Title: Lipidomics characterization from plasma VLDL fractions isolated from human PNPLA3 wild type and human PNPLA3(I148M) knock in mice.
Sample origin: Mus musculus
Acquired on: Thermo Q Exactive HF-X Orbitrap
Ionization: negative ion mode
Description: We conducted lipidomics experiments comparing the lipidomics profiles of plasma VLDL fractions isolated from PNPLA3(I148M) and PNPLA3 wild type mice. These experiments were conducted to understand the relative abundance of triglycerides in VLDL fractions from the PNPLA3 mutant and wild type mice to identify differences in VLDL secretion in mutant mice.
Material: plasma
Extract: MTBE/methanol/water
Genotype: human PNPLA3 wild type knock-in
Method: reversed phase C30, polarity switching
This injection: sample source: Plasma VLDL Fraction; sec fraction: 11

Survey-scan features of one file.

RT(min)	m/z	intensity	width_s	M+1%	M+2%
10.47	248.826	9.1e4	12	-	-
10.47	294.954	8.1e4	23	-	-
10.48	514.894	1.1e5	47	-	-
10.48	372.127	6.3e4	33	-	-
10.50	500.907	7.8e4	34	-	-
10.51	552.943	8.1e4	27	-	-
10.51	466.945	5.8e4	11	-	-
10.54	540.924	6.3e4	8	-	-
10.54	299.098	6.3e4	9	-	-
10.56	219.098	5.9e4	5	-	-
10.59	576.882	5.9e4	14	-	-
10.59	396.892	5.2e4	9	-	-
10.60	362.942	7.3e4	22	-	-
10.60	640.811	7.2e4	11	-	-
10.60	534.932	6.3e4	4	-	-
10.63	425.400	5.9e4	6	-	-
10.65	249.010	1.6e5	10	-	-
10.65	514.921	7.1e4	16	-	-
10.66	556.872	5.3e4	6	-	-
10.67	311.169	8.1e4	7	-	-
10.67	814.602	8.1e4	13	-	-
10.67	230.042	7.7e4	48	-	-
10.67	844.948	6.9e4	8	-	-
10.69	259.936	1.8e5	11	-	-
10.69	253.145	8.1e4	34	-	-
10.70	376.068	7.0e4	8	-	-
10.72	248.827	9.8e4	10	-	-
10.72	330.112	8.8e4	40	-	-
10.72	471.944	8.3e4	5	-	-
10.75	384.949	7.2e4	32	-	-
10.78	346.998	9.6e4	6	-	-
10.78	245.989	7.4e4	11	-	-
10.78	453.432	5.1e4	9	-	-
10.79	343.124	7.4e4	19	-	-
10.81	236.930	1.5e5	11	-	-
10.81	458.894	8.1e4	26	-	-
10.82	540.858	8.7e4	122	-	-
10.82	727.601	8.7e4	18	-	-
10.82	610.843	7.1e4	32	-	-
10.85	210.884	1.6e5	4	-	-
